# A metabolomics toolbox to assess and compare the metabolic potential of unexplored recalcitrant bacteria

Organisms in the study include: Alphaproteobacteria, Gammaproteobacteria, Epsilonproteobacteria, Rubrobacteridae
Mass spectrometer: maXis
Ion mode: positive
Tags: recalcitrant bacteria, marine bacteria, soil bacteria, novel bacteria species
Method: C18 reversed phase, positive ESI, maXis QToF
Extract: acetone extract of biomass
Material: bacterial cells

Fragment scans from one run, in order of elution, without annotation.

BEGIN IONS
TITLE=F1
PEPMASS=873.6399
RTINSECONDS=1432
737.578 2
738.580 1
873.640 100
END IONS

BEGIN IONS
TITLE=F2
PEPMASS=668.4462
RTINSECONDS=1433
227.200 4
307.263 1
309.280 2
665.951 1
668.447 100
END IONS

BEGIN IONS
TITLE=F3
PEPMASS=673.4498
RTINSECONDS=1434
90.976 1
226.951 1
227.199 2
265.962 2
309.278 1
673.449 100
END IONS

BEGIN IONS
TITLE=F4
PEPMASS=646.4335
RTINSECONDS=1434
265.961 2
646.432 100
END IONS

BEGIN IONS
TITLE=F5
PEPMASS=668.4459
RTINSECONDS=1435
227.200 1
307.263 2
634.430 1
668.446 100
END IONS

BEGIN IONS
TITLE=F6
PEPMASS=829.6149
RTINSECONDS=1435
763.592 5
829.616 100
END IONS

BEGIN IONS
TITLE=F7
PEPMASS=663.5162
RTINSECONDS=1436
307.263 4
663.517 100
END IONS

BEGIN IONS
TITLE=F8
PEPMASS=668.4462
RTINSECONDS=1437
307.262 1
666.527 1
668.445 100
END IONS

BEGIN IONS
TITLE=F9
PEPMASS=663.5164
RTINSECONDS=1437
307.263 2
663.515 100
END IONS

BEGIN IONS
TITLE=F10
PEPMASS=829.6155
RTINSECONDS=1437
695.463 3
695.964 3
763.590 7
764.592 3
829.614 100
END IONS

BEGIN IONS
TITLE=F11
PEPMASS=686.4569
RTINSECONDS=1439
307.264 21
308.265 6
686.457 100
END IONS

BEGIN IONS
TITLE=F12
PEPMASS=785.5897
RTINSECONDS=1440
784.510 2
785.590 100
END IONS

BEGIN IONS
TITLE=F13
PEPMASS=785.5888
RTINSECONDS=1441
785.589 100
END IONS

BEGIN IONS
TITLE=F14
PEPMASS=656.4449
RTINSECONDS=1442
654.933 10
656.447 100
END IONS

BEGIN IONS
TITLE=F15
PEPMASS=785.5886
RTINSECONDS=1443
396.249 4
717.475 3
785.589 100
END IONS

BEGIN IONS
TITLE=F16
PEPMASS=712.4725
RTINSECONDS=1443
137.068 3
227.201 6
265.963 2
307.264 4
309.278 5
678.462 3
678.962 2
709.974 3
712.473 100
END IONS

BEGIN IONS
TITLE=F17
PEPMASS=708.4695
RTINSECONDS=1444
70.065 4
115.087 6
307.264 9
708.470 100
END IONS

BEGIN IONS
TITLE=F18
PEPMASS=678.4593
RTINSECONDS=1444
70.065 6
646.436 5
676.441 6
676.534 14
676.944 9
678.460 100
END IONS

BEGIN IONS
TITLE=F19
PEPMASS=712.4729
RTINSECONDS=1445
137.067 2
227.200 5
307.263 3
309.280 4
678.460 2
678.965 2
709.972 2
712.473 100
END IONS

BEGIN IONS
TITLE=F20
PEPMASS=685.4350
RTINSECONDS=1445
685.434 100
END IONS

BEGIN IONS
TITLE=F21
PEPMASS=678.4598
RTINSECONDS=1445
70.065 5
115.086 4
663.453 4
676.443 7
676.536 4
676.943 8
678.459 100
END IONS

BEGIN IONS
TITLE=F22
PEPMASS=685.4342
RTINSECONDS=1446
683.430 1
685.434 100
END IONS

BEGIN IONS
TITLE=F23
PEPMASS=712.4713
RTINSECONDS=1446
137.068 1
227.201 4
307.264 2
309.279 2
678.960 1
712.473 100
END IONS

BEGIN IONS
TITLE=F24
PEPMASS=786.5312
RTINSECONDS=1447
122.096 40
123.099 5
124.087 100
125.090 7
327.079 20
328.082 5
383.141 6
551.327 8
607.389 14
608.394 6
663.451 11
664.454 5
END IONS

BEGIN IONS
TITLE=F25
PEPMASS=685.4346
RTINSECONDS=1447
685.435 100
END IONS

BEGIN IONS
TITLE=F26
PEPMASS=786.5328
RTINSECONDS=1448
122.097 34
124.087 100
125.090 7
251.047 4
327.078 26
328.082 5
383.141 6
551.328 10
607.390 20
608.393 9
663.452 15
664.456 8
END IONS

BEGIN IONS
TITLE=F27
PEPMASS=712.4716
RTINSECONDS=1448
227.201 2
307.265 2
712.473 100
END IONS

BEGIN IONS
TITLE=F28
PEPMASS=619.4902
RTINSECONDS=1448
619.440 16
619.491 100
END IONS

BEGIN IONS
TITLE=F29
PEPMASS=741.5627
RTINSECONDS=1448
137.068 12
739.488 16
739.992 13
741.563 100
END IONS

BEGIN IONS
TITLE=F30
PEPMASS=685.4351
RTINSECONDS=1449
685.434 100
END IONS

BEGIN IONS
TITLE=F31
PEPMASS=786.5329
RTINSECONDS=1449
122.096 36
123.099 5
124.087 100
125.090 7
327.078 20
551.327 7
607.390 18
608.394 7
663.453 14
664.455 7
END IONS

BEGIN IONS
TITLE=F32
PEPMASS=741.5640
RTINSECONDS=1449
137.068 14
226.951 5
739.489 51
739.586 5
739.990 46
741.563 100
END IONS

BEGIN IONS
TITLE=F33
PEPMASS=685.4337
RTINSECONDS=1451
685.434 100
END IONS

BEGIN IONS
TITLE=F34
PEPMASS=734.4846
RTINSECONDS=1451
74.096 4
307.264 4
441.308 3
700.473 4
700.976 3
731.988 3
734.485 100
END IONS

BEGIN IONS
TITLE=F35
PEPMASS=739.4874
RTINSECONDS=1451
137.068 3
227.200 3
309.280 3
441.307 4
737.577 11
739.489 100
END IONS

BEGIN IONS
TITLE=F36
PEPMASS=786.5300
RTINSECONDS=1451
122.096 41
123.099 4
124.087 100
125.090 8
327.078 17
551.328 7
607.389 17
608.394 8
663.452 14
664.456 6
END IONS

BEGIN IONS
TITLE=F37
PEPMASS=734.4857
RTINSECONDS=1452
74.096 2
227.201 3
307.264 2
309.279 3
441.305 1
700.470 1
731.989 1
734.486 100
END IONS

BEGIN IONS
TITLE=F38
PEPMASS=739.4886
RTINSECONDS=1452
137.069 2
227.200 2
265.964 2
309.279 3
441.305 2
737.578 7
739.488 100
END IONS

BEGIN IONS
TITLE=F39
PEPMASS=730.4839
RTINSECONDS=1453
307.264 30
308.267 8
687.444 10
730.484 100
END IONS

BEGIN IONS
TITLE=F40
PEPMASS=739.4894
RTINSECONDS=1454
137.069 2
227.200 3
309.280 3
441.306 2
667.912 1
737.005 1
737.577 6
739.488 100
END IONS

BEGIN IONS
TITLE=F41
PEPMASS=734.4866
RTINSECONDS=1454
227.201 4
307.264 3
309.279 2
441.305 2
734.486 100
END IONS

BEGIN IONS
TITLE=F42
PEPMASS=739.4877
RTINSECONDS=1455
137.068 3
227.200 3
309.278 3
441.308 2
659.414 2
667.413 2
667.916 2
737.576 8
739.488 100
END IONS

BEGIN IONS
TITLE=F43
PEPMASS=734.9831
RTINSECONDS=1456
227.200 6
309.279 5
441.306 4
659.415 3
667.412 3
734.988 100
END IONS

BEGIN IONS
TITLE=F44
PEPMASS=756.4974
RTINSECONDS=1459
722.485 5
753.996 5
756.498 100
END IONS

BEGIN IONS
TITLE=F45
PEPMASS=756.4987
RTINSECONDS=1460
307.264 2
753.997 2
756.498 100
END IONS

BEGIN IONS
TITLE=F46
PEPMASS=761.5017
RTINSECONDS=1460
467.321 6
761.502 100
END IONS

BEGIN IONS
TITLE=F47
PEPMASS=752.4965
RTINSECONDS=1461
307.263 21
752.496 100
END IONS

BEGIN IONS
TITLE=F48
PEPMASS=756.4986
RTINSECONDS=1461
227.201 2
307.264 3
756.499 100
END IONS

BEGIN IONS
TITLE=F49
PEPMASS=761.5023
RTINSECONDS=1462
227.200 4
467.322 5
761.502 100
END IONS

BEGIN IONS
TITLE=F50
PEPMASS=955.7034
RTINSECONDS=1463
955.703 100
END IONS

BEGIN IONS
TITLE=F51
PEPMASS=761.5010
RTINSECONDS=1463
227.200 5
309.279 3
467.320 2
761.501 100
END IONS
